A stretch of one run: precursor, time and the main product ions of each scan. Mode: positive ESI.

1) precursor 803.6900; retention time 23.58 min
- +++ 25-100%: 183.9994
- ++ 5-25%: 184.9709 785.6354 784.6380 186.0989

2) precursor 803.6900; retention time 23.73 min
- +++ 25-100%: 184.0333
- ++ 5-25%: 185.0152 785.7703 784.7244 186.0412

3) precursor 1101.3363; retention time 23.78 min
- +++ 25-100%: 237.0793
- ++ 5-25%: 238.0798 239.0757 223.0637 311.0977
- + 0-5%: 207.0686 163.0604

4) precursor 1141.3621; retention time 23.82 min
- +++ 25-100%: 1122.8940 1081.1218 901.1763 1124.3508 1039.8058 869.9207 557.5414 834.5308 1048.8350 634.5043

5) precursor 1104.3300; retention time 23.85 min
- +++ 25-100%: 237.0793 239.0755 238.0800
- ++ 5-25%: 223.0642
- + 0-5%: 311.0964 207.0677 240.0777

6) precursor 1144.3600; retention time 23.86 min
- +++ 25-100%: 823.6759
- ++ 5-25%: 824.8558 764.7834 998.7454 1084.1542 344.2698 1125.7676 808.8070 997.6226 859.7218

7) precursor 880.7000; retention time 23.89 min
- +++ 25-100%: 183.9948
- ++ 5-25%: 185.0221 821.6133 186.0968 820.6587
- + 0-5%: 593.5428

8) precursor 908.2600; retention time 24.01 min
- +++ 25-100%: 221.0844 355.0699 341.0175 149.0448 281.0511 359.0285 357.0674 225.0429 343.0154 342.0178

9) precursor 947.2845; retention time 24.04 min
- +++ 25-100%: 184.0735 675.8405 763.8045 726.1304 446.2269 200.0114 861.6028 590.0643 239.8364 890.9246

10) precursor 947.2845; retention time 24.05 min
- +++ 25-100%: 928.7450 929.7652 911.7341 837.7390 889.6669 912.6380 887.5781
- ++ 5-25%: 662.5312 910.6957 859.5996

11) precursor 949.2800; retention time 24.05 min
- +++ 25-100%: 931.7630 864.8239 932.7618 890.7114 863.9648 930.8824
- ++ 5-25%: 341.6604 889.6620 809.7808 888.7182

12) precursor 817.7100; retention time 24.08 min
- +++ 25-100%: 183.9752 799.6389
- ++ 5-25%: 184.9882 185.9959 693.5322
- + 0-5%: 671.6647

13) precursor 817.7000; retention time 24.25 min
- +++ 25-100%: 184.0526 185.0250 799.6371
- ++ 5-25%: 186.0121

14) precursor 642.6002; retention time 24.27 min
- +++ 25-100%: 369.2710 607.4979 313.2176 625.5034 624.5197
- ++ 5-25%: 341.2273 355.2136 537.5518 565.5020 383.3178

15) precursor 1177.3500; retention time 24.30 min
- +++ 25-100%: 237.0791 238.0784
- ++ 5-25%: 239.0768 223.0642 628.4866 1023.6591 692.4258 225.0397 453.8260 1032.3180

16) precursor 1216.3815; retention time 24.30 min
- +++ 25-100%: 1199.4407 1131.7920
- ++ 5-25%: 838.5662 1127.6300 443.2435 913.5438 1024.9086 1180.9517 1097.8788
- + 0-5%: 1173.8171

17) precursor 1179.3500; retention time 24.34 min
- +++ 25-100%: 1130.1051
- ++ 5-25%: 1129.2502

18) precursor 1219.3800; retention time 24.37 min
- +++ 25-100%: 1202.0879 1200.7560 1159.4296 1174.9349 1177.0183 1060.8678 1177.8613 1173.2976 837.9157 1160.8041

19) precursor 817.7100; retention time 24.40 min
- +++ 25-100%: 183.9978 799.6887 185.0270
- ++ 5-25%: 186.0256

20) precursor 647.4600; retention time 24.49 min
- +++ 25-100%: 441.2240 591.3292
- ++ 5-25%: 385.1537 347.1106

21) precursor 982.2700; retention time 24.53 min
- +++ 25-100%: 429.0944 281.0648 505.1125 431.0498 503.0546 355.2038 504.1100 430.0854 341.0425 282.0106

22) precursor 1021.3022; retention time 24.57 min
- +++ 25-100%: 1004.8784 1005.7727 961.7755 694.4846 935.8796 938.7000 475.4758 342.1846 922.8981
- ++ 5-25%: 851.8964

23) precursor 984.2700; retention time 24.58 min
- +++ 25-100%: 149.0447 221.0841 357.0652 343.0132 281.0512 225.0423 341.0168 299.0608 223.0805 283.0480

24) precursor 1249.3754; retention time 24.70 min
- +++ 25-100%: 237.0791
- ++ 5-25%: 238.0799 223.0640 239.0753 207.0688 225.0452 163.0600
- + 0-5%: 149.0462

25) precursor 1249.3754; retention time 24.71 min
- +++ 25-100%: 237.0793
- ++ 5-25%: 238.0798 223.0638 207.0692 311.1000
- + 0-5%: 163.0603

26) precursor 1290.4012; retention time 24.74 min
- +++ 25-100%: 1231.0552 1206.7450 1248.9458 1249.9734 1241.8563 1165.7056 1236.9106 1048.1962 1011.0302 1222.0979

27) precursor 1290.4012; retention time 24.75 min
- +++ 25-100%: 1272.2407 983.6954 1175.0518 1267.4813 1198.0410
- ++ 5-25%: 917.5875 1261.6522 1060.9111 1009.9597 737.6140

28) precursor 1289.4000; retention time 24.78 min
- +++ 25-100%: 1271.9485 1270.6658 1259.7986 1237.7617 954.6888 684.5986 1237.1194 1012.0955 955.8339 1096.8066

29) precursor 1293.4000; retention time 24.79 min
- +++ 25-100%: 769.2795 1254.2053 1275.1553 1208.0161 1233.8939 883.8595 748.6616 1065.2014 1237.8960 449.3287

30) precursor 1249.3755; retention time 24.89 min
- +++ 25-100%: 1201.2365
- ++ 5-25%: 1200.0519 979.2747

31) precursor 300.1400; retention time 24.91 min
- +++ 25-100%: 282.1811 283.1731 240.0580 265.2377 97.0246
- ++ 5-25%: 241.0245 120.9528 223.0058 188.1683 254.2088

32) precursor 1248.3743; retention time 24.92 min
- +++ 25-100%: 1200.2085 1199.5299
- ++ 5-25%: 978.2437 1231.8240 1230.8362 977.2105

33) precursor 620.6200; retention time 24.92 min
- +++ 25-100%: 265.2719 264.2686 282.2792
- ++ 5-25%: 283.2824 266.2741 250.2530 251.2566 253.2720 252.2700 602.6198

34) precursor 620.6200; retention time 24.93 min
- +++ 25-100%: 601.6471 602.6039 265.2604 264.2580
- ++ 5-25%: 266.2393 590.5965 589.6217 251.2440 250.2429 283.2735

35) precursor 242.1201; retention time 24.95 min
- +++ 25-100%: 181.9622 224.1149
- ++ 5-25%: 184.2015 225.2482 200.2092 196.1489 183.0780 206.2590 207.1925 199.2548

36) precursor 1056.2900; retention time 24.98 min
- +++ 25-100%: 281.0513 221.0843 355.0698 149.0449 299.0615 341.0173 225.0430 359.0287 357.0677 285.0099

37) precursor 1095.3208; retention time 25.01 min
- +++ 25-100%: 1078.1206 814.6821 1079.0480 1036.9622 1082.2134 785.6466 786.4348 1076.9590
- ++ 5-25%: 1037.9814 1022.1300

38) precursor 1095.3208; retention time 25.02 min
- +++ 25-100%: 1077.9052 1076.9625 813.5928 785.6135 1035.9696 1074.9281 814.5266 1038.0256 1032.7904 964.0284

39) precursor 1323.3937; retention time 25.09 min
- +++ 25-100%: 237.0793
- ++ 5-25%: 238.0801 239.0765 223.0634 207.0697

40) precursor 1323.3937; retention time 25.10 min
- +++ 25-100%: 1274.2493 1273.5999
- ++ 5-25%: 1052.2501
- + 0-5%: 1051.0537 978.0010 1272.7499

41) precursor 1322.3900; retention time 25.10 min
- +++ 25-100%: 1273.2324 1272.6096
- ++ 5-25%: 1051.1726

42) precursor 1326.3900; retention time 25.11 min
- +++ 25-100%: 237.0793 239.0760 238.0802
- ++ 5-25%: 223.0636 1215.0665 208.9473 207.0621 392.0918 411.3808 903.4949

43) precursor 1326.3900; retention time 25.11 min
- +++ 25-100%: 1277.3230 1276.5923
- ++ 5-25%: 1055.1614

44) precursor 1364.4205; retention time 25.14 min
- +++ 25-100%: 1346.8721 760.0322 1305.9336 1301.8381 1278.8759 1236.9701 1303.0853 1356.3734 1345.8392 1304.5636

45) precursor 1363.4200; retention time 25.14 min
- +++ 25-100%: 1345.9418 953.1257 752.6285 1318.0918 1345.0287 914.0403 841.5601 1278.9053 1160.1479 1259.3691

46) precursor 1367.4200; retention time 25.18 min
- +++ 25-100%: 885.5596 1308.1088 1337.1979 1349.1234 1315.8145 1349.9749 1313.8192 1273.6082 896.0950 685.4564

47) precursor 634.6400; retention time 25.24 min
- +++ 25-100%: 265.2719 264.2686 266.2743
- ++ 5-25%: 283.2823 282.2793 253.2721 616.6354 252.2686 284.2851 634.6443

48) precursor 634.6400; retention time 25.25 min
- +++ 25-100%: 616.6275 265.2685 264.2774
- ++ 5-25%: 615.7251 266.2617 604.6937 283.2412
- + 0-5%: 282.2388 603.6775 369.3824

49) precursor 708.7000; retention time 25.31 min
- +++ 25-100%: 690.4675 650.4592 691.4632 632.6053 673.3214 409.2495
- ++ 5-25%: 411.3510 648.4810 662.5588 519.4835

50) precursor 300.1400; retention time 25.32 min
- +++ 25-100%: 282.2967 283.2223 239.9246
- ++ 5-25%: 272.1883 241.1902 147.1079 82.1069 257.0997 237.2108 109.1447

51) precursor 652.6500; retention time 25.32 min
- +++ 25-100%: 634.6492
- ++ 5-25%: 298.3102 284.2946 280.2997 354.3728 616.6380 266.2844 368.3889

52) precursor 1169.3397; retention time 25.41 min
- +++ 25-100%: 1151.9784 1152.8387 1110.4761
- ++ 5-25%: 835.7643 1108.3595 978.0237 1096.0018 1076.6184 1123.9711 754.2525

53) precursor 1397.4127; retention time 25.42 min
- +++ 25-100%: 237.0792
- ++ 5-25%: 238.0801 239.0771 223.0641 207.0666
- + 0-5%: 768.1702 225.0426

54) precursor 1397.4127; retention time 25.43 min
- +++ 25-100%: 1349.3098 1348.4709
- ++ 5-25%: 1127.3008

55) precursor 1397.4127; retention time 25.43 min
- +++ 25-100%: 237.0793
- ++ 5-25%: 238.0805 223.0633 207.0677
- + 0-5%: 1281.4504 241.0573

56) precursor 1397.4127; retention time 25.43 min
- +++ 25-100%: 1348.1947 1347.5703
- ++ 5-25%: 1126.1498 1052.1396 1346.5938

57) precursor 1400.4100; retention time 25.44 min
- +++ 25-100%: 237.0791 238.0798
- ++ 5-25%: 239.0750 223.0627

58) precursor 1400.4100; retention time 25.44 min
- +++ 25-100%: 1351.2770
- ++ 5-25%: 1350.5977 1349.6904 1129.2521
- + 0-5%: 1128.3933

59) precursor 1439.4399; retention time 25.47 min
- +++ 25-100%: 1206.7750 1395.2780 1018.9265 1378.8560 1037.0139 1208.3623 1010.9303 1382.1180 553.2211 1421.1953

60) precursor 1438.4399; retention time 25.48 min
- +++ 25-100%: 1350.9983 1421.2225 1420.1610 1419.4835 1380.7145 1353.2216 1324.1239 1308.2089 756.1735 1185.9006

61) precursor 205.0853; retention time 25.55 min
- +++ 25-100%: 148.9451
- ++ 5-25%: 187.1078 104.0380 164.0303 163.0485 105.1218

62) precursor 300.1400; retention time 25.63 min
- +++ 25-100%: 282.0877 283.1180 240.1557 151.9432
- ++ 5-25%: 265.0193 113.9352 128.0345 123.9774 149.9459 245.0014

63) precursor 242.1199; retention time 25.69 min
- +++ 25-100%: 182.0453 224.1386 225.1685
- ++ 5-25%: 169.0500 200.0529 183.0707 184.0437 123.0594 142.1118 214.1686

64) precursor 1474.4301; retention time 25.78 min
- +++ 25-100%: 1425.3549 1424.7266
- ++ 5-25%: 1200.9506 1203.2432 1426.2937 1456.3254 1202.1162 1315.7793 1449.3031
- + 0-5%: 1153.9366

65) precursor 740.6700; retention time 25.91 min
- +++ 25-100%: 440.3499 441.3153 551.4650 467.3591 495.3967 466.3737 494.4000 523.3884 550.4577 439.3288

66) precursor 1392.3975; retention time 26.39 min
- +++ 25-100%: 1375.0466 1375.8820 1175.1472 1273.8892 1334.0432 1357.6285
- ++ 5-25%: 1223.0989 1342.3081 1362.9875 1262.3607

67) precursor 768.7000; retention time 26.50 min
- +++ 25-100%: 468.4369 469.4083 495.4300 494.4354 579.5186 551.4901 523.4716 522.4685 467.4348 550.5088

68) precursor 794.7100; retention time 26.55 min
- +++ 25-100%: 494.3558 495.3632 496.3416 549.3926 548.4093 493.3571 521.3773 577.4211 777.6036 497.3601

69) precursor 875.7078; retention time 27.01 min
- +++ 25-100%: 875.7029 619.4324 571.4260
- ++ 5-25%: 593.3923 647.4606 621.4499 597.4061 599.4596 595.4470
- + 0-5%: 549.4482

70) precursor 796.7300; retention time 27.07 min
- +++ 25-100%: 496.4266 523.4208 522.4335 497.4124 551.4663 550.4590 579.4979 578.5384 495.4219 525.4440

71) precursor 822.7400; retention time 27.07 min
- +++ 25-100%: 523.4006 522.4122 549.4218 548.4565 551.4464 805.6670 577.4506 550.4362 521.4579 605.5493

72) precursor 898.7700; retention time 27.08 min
- +++ 25-100%: 881.7286 576.5144 577.4996 575.5471
- ++ 5-25%: 578.4937 625.4824 579.4893 624.5087 880.6783 601.4700

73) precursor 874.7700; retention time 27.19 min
- +++ 25-100%: 857.7409 576.4903 577.4861 601.5042 600.5181
- ++ 5-25%: 575.5398 856.8586 574.4915 603.5108 839.7179

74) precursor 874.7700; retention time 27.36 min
- +++ 25-100%: 857.6223 578.5061 577.4833 579.4838 601.4623
- ++ 5-25%: 600.4883 575.4583 576.4988 839.6824 574.4450

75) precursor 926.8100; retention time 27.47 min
- +++ 25-100%: 909.7662 604.5238 605.5071 908.8810 626.5098 603.5184
- ++ 5-25%: 627.5073 578.5441 652.5016 653.5204

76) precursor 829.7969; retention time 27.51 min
- +++ 25-100%: 570.5475 523.4713
- ++ 5-25%: 225.2215 95.0851 272.2984 549.5553 192.8301 555.6135
- + 0-5%: 359.2435 305.9829

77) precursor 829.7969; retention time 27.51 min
- +++ 25-100%: 570.4995 523.4650
- ++ 5-25%: 571.2955 812.6927 524.3879

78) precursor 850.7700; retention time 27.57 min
- +++ 25-100%: 551.4454 550.4548 577.4545 576.4858 549.4512 579.4570 578.4714 833.6951 605.4801
- ++ 5-25%: 604.4951

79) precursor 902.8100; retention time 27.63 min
- +++ 25-100%: 603.4409 602.4562 885.6840 604.4487 605.4634 601.4725
- ++ 5-25%: 884.8559 867.6741

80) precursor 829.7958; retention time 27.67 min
- +++ 25-100%: 570.4945 523.4046
- ++ 5-25%: 569.8156 812.6558

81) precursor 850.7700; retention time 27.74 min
- +++ 25-100%: 577.4741 576.4906 552.4627 553.4476 551.4871 550.4897
- ++ 5-25%: 579.4682 575.4732 578.4891 833.6361

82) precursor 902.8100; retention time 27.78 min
- +++ 25-100%: 885.7192 603.4800 602.4941 605.5045 604.5003 601.4781
- ++ 5-25%: 629.4847 884.8177 867.7755 578.4866

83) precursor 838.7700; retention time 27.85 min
- +++ 25-100%: 565.4238 539.4146 538.4364 564.4466 579.4525 578.4511 537.4559
- ++ 5-25%: 563.4510 821.6354 551.4407

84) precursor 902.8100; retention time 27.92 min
- +++ 25-100%: 885.7660 603.5256 578.5105 579.5098 580.4977 602.5306 577.5475 581.5036 629.6076
- ++ 5-25%: 601.5123

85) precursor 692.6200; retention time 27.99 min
- +++ 25-100%: 370.2999 371.3273 675.6182 369.3928
- ++ 5-25%: 674.6472 244.1993

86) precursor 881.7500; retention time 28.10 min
- +++ 25-100%: 599.4843 625.5121
- ++ 5-25%: 577.5286 597.5350 603.5456 580.5283 581.5378 579.5482 601.5040
- + 0-5%: 600.4911

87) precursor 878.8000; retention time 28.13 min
- +++ 25-100%: 579.5160 578.5482 605.5320 604.5619 577.5525
- ++ 5-25%: 861.7512 603.5654 576.5947 580.4998 581.5099

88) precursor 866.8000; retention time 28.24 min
- +++ 25-100%: 566.4857 567.4526 593.4915 592.5106 579.5362 578.4799 565.5000
- ++ 5-25%: 591.5132 849.7249 564.5911

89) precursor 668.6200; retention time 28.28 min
- +++ 25-100%: 370.3076 371.3084 369.3047
- ++ 5-25%: 651.6138

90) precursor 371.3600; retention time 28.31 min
- +++ 25-100%: 244.1458 259.1580 260.2000 245.1683 288.2046 289.2519 162.0361 274.1967 234.1716 204.1236

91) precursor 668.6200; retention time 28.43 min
- +++ 25-100%: 370.3159 371.3905 369.3063
- ++ 5-25%: 651.6119 650.6723

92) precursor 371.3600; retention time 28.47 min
- +++ 25-100%: 244.1390 260.1619 258.1495 259.1353 162.0510 234.1411 289.1982 245.1263 261.2557 288.2172

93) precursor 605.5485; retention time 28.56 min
- +++ 25-100%: 605.5427 265.2278 267.2341
- ++ 5-25%: 247.2104 341.2946 321.2796 531.5157 266.2562 135.0197 249.1977

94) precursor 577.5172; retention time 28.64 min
- +++ 25-100%: 265.1898 239.1668 313.1867
- ++ 5-25%: 247.1975 321.2367 503.3462 134.9955 137.0069 165.1737 149.0701

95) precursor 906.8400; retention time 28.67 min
- +++ 25-100%: 607.4702 577.4261 605.4968 633.5219 606.5193 604.5155
- ++ 5-25%: 889.7443 603.4818 608.4911 609.4731

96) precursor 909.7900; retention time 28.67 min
- +++ 25-100%: 627.4647 625.4508
- ++ 5-25%: 628.4580 626.4895 605.4901 629.4642 579.4520 603.4955 653.4658 578.4561

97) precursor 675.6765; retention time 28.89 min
- +++ 25-100%: 369.2421 306.1599 305.2327 307.1664
- ++ 5-25%: 657.3987 370.4229 658.3393
- + 0-5%: 371.3006 639.6307

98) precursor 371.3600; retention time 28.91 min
- +++ 25-100%: 244.2195 260.2410 274.2637 288.3022 216.1980 258.2513 259.2537 243.2108 162.1189 245.2234

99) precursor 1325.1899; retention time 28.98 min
- +++ 25-100%: 1295.0592 1084.0483 1307.0914 673.6366 968.6349
- ++ 5-25%: 566.3492 1290.4189 287.9820 1168.1146 1267.1226

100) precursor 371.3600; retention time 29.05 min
- +++ 25-100%: 244.2312 260.2604 288.3170 258.2493 162.1233 234.2347 245.2437 259.2440 289.2931 216.2260

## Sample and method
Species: Homo sapiens
Acquired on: LTQ Velos ETD
Method: LC-MS/MS lipidomics positive mode
Clinical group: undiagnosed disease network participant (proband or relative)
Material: blood plasma
Study: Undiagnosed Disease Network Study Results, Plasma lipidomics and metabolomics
